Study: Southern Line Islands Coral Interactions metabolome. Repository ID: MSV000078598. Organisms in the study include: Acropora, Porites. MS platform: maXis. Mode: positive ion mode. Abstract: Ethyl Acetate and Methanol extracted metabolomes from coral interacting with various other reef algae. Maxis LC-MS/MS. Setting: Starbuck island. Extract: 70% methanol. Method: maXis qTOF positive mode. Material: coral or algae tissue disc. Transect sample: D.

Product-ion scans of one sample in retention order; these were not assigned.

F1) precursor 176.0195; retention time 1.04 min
55.078	574
89.929	373
89.944	320
94.017	432
106.988	209
120.939	201
122.947	320
138.948	917
139.967	276
140.958	432
144.934	104
156.965	999

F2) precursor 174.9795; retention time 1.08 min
94.901	204
101.980	129
111.000	408
116.975	224
120.947	251
120.963	272
122.948	102
124.973	421
133.981	442
138.951	999
139.955	279
141.921	279
148.951	258
156.965	578
157.957	292
157.976	306
158.965	285
160.100	320
171.008	217
171.967	272

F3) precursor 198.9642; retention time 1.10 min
87.936	170
87.951	210
104.958	188
106.992	214
115.978	127
116.930	192
117.055	141
122.954	145
135.967	152
138.953	442
140.047	134
140.960	141
145.058	141
148.948	123
155.989	145
156.962	999
157.953	195
158.830	90
158.966	138
158.984	177
159.971	152
166.894	119
174.972	308
175.972	286
175.996	112
176.966	138
176.988	152
178.939	170
180.920	112
189.027	141

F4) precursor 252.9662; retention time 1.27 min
113.016	226
125.967	120
135.058	166
140.893	201
147.917	141
156.972	156
165.127	251
172.944	125
173.930	236
177.017	211
180.920	176
183.915	221
192.944	176
198.932	296
199.928	70
208.917	90
216.942	482
218.927	301
229.097	171
232.835	166
234.947	999
235.021	226
235.959	191
236.923	206
236.947	176
237.778	100
238.909	276
252.969	296

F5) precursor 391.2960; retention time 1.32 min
125.013	237
149.024	999
150.021	344
173.133	213
177.110	115
212.892	459
212.918	303
224.055	246
251.963	213
265.916	221
277.142	303
296.868	156
297.214	123
297.849	254
321.883	115
333.872	311
336.872	344
338.892	279
348.894	336
354.886	262
356.075	172
356.891	352
361.852	270
377.124	213
377.886	401
389.213	221
389.260	287

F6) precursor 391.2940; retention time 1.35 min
111.040	400
121.030	291
134.938	390
149.022	999
160.054	309
187.105	281
198.905	363
217.138	118
220.887	363
224.940	300
226.954	345
244.880	354
245.909	372
251.101	345
273.908	127
274.900	327
285.874	472
287.870	481
313.849	300
321.889	545
334.946	409
337.873	254
354.874	354
366.875	272

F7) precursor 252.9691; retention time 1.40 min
88.102	328
109.100	355
115.914	272
119.020	166
134.938	233
136.925	300
139.073	200
142.039	172
150.959	183
154.956	250
156.962	222
165.816	255
165.898	189
173.007	272
173.135	216
178.921	228
182.931	255
192.090	244
195.910	361
196.959	377
198.930	539
199.926	228
209.136	283
211.926	239
214.915	222
215.090	172
216.943	716
217.951	172
218.919	216
218.940	183
219.190	94
226.906	183
234.947	999
235.944	228
236.941	222
251.077	161

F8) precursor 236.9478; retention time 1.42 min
109.000	275
114.117	40
115.959	268
116.971	275
136.922	302
140.955	235
144.958	335
145.020	221
150.964	208
168.978	322
179.051	241
183.912	375
184.966	322
191.941	208
194.909	255
194.950	248
195.960	261
196.928	309
198.894	121
199.093	194
201.982	282
212.973	261
216.947	228
234.956	999

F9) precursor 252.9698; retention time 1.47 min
106.947	385
119.083	348
138.961	257
152.103	302
154.078	431
154.904	724
165.895	257
166.971	220
173.932	449
180.920	238
194.948	431
196.895	266
198.925	678
199.914	431
200.923	284
203.913	394
212.100	229
216.936	999
217.945	403
218.904	412
218.945	614
230.935	339
234.947	962
235.957	321
236.955	467

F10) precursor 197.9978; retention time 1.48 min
105.949	129
106.997	292
116.977	292
117.933	202
120.065	230
124.009	298
128.956	140
130.986	174
135.897	208
136.931	208
138.967	180
140.962	258
140.988	174
144.979	281
146.963	196
148.060	337
156.964	999
157.960	168
158.960	225
159.991	241
168.888	342
172.994	303
174.977	668
176.976	180
177.096	112
178.006	208
192.977	213

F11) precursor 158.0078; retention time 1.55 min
88.952	522
97.972	360
106.961	396
111.960	369
118.929	486
120.939	423
125.974	360
128.042	171
131.107	540
133.978	999
152.951	342

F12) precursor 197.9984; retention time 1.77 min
79.880	448
105.072	121
120.943	353
121.952	336
128.017	215
134.946	431
136.913	155
138.951	982
140.960	689
152.948	301
154.053	301
154.991	362
156.964	749
157.961	344
158.970	336
163.021	258
174.976	999
175.015	336
175.967	405
176.989	456
192.988	379
195.919	129

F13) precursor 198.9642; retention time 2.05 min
74.004	196
96.938	455
101.947	294
107.048	321
114.091	410
116.930	392
116.977	500
117.111	161
117.939	214
118.949	392
120.952	785
122.945	330
134.941	303
135.944	294
138.956	839
139.036	143
139.094	170
139.945	321
140.961	303
141.045	54
152.961	285
156.963	999
157.956	268
158.969	500
168.957	250
174.972	901
176.965	285

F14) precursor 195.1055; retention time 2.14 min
96.045	152
111.008	339
116.932	384
134.941	285
137.921	250
138.834	196
138.948	999
146.968	339
156.962	419
156.980	303
159.966	375
171.044	366
174.984	259
175.018	294

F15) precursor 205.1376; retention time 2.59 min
100.955	351
104.960	583
120.952	389
129.886	314
138.961	453
156.973	999
160.909	342
165.967	333
174.971	472
174.989	370
179.910	268
184.031	102
184.972	333

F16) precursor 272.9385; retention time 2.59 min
92.065	725
111.082	575
131.073	671
138.968	438
154.929	643
172.942	383
184.912	602
198.925	410
199.116	465
200.943	657
216.939	999
230.932	575
234.950	534
236.929	383
269.917	547

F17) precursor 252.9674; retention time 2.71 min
97.889	333
120.952	250
122.903	36
136.920	220
167.922	327
168.919	238
177.916	161
181.982	214
185.928	155
185.983	291
192.913	285
196.926	262
198.926	999
203.226	89
212.967	208
216.936	184
217.939	220
218.937	440
234.949	642
235.287	131
235.951	297

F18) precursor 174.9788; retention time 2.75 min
90.976	375
102.955	321
106.961	312
108.911	446
115.968	464
116.932	384
120.950	339
122.949	339
130.020	482
133.978	455
134.052	473
134.941	357
136.948	357
137.984	330
138.952	999
139.946	89
140.951	820
142.952	428
154.944	268
156.964	339
157.963	392
158.953	321
158.973	375

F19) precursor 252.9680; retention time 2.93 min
158.926	221
167.917	174
172.923	296
173.909	279
174.984	256
179.910	250
193.007	168
195.106	99
198.932	999
200.927	197
200.936	226
200.946	267
208.929	145
210.930	238
216.921	261
216.946	273
217.161	81
217.909	203
217.945	302
220.932	192
234.947	581
235.953	232
236.941	145

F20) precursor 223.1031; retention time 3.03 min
96.938	131
98.959	210
101.947	125
117.931	171
123.115	289
129.121	158
129.909	151
130.968	105
138.961	999
146.076	276
148.948	283
156.972	348
167.919	204
170.963	210
173.998	263
174.979	217
184.971	644
187.997	223

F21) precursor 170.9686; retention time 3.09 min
96.940	321
97.972	410
116.932	268
134.945	999
135.045	375
152.946	303
170.971	241

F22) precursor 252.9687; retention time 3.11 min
99.910	77
105.070	191
130.936	77
131.034	50
138.964	195
140.007	150
140.917	127
152.949	173
181.046	227
183.904	123
185.037	145
185.928	91
190.997	213
196.915	159
198.925	999
199.931	177
212.967	182
213.927	200
214.909	186
216.943	286
217.951	241
220.134	145
232.854	132
234.950	586
236.943	168
246.109	186
248.940	182

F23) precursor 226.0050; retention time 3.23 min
98.967	201
101.947	159
104.957	280
116.971	132
118.966	180
119.085	238
120.955	380
122.020	264
126.950	254
126.968	143
130.948	174
132.153	153
137.001	196
138.965	999
139.964	280
143.052	185
156.976	259
160.949	148
166.953	180
170.958	233
174.899	153
174.986	211
184.961	206
195.919	32
197.910	132

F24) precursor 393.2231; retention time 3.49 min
108.053	579
120.082	536
127.096	753
128.085	565
129.107	695
129.932	507
136.078	594
143.946	724
149.019	999
171.993	709
173.127	695
184.988	651
186.021	594
197.040	651
210.122	464
215.096	608
221.942	709
250.960	536
261.856	666
264.892	492
273.131	536
278.064	550
285.098	608
294.103	651
303.856	623
307.119	478
318.073	637
326.035	521
329.190	594
333.204	550
335.905	464
338.866	536
341.145	680
353.119	550
368.883	464
390.899	666

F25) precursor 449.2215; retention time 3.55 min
145.049	297
172.114	459
173.099	549
179.179	369
181.129	351
183.047	351
188.103	279
205.075	243
207.092	396
212.924	387
217.135	999
218.141	297
236.176	315
246.022	396
255.944	495
274.231	243
282.917	243
288.975	297
296.984	441
306.910	351
318.173	288
319.160	486
334.826	315
337.205	234
341.171	423
341.233	288
346.845	432
358.849	297
360.869	261
372.877	315
389.893	360
391.825	234
410.839	378
411.089	351
414.852	288
443.767	414

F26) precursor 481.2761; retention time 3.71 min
130.109	841
138.024	491
145.063	596
157.069	386
183.907	789
187.086	561
203.147	999
206.983	789
263.107	578
270.074	719
281.169	578
285.181	631
290.032	614
295.169	859
296.145	561
343.125	701
353.840	684
363.862	561
375.834	596
378.830	859
378.877	789
387.765	701
404.837	649
406.007	561
407.360	684
427.808	789
430.753	666
438.854	421
442.384	719
451.426	526
457.221	438
460.901	596
464.261	473
473.488	491
476.459	561
479.249	876

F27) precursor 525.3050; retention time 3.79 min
91.052	906
136.071	721
140.018	869
158.968	703
164.920	999
170.105	832
171.104	850
199.179	703
216.127	795
217.117	684
231.117	647
244.164	666
268.167	943
269.090	666
280.909	832
299.366	999
303.166	832
312.197	759
322.157	721
343.063	962
372.385	925
375.225	888
377.244	759
380.195	906
385.269	759
401.859	629
402.326	814
403.134	610
407.143	647
412.199	999
425.075	740
428.286	721
428.665	647
463.841	666
464.703	888
495.106	943

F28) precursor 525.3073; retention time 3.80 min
115.056	788
120.091	730
129.098	826
143.121	749
172.149	845
183.107	864
185.064	941
185.129	711
196.089	730
197.129	769
200.142	999
227.098	769
228.135	960
230.113	845
282.174	788
290.948	557
297.135	634
298.121	615
304.168	634
311.052	615
328.869	595
338.778	692
341.222	576
352.150	864
354.155	672
379.854	806
382.064	788
396.856	769
412.882	653
414.258	692
414.432	884
454.836	557
480.369	653
505.747	615
523.271	730
523.532	845

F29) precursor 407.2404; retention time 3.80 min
101.071	679
102.054	481
114.104	420
123.113	395
127.077	543
129.105	518
136.078	407
137.127	605
159.091	370
164.116	592
172.944	420
187.081	469
187.113	395
197.021	518
197.118	703
199.023	494
199.082	518
201.120	494
207.114	333
213.016	679
225.117	469
229.202	605
258.014	333
266.095	518
285.097	420
287.144	407
291.838	456
292.188	407
295.207	543
323.234	432
336.178	494
346.870	456
368.073	382
370.858	518
405.073	420
405.168	999

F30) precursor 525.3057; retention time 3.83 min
115.970	856
132.100	714
168.164	732
171.112	661
171.148	661
177.086	768
195.140	500
203.076	856
203.099	661
213.162	893
228.119	535
228.143	625
229.112	642
229.136	893
229.157	856
243.115	821
247.112	661
285.084	732
287.097	785
294.879	893
297.252	749
308.174	393
346.878	410
375.171	661
378.146	732
388.158	661
398.039	856
398.813	482
406.959	732
431.807	749
433.231	571
436.834	874
465.837	749
469.918	464
479.244	607
516.977	999
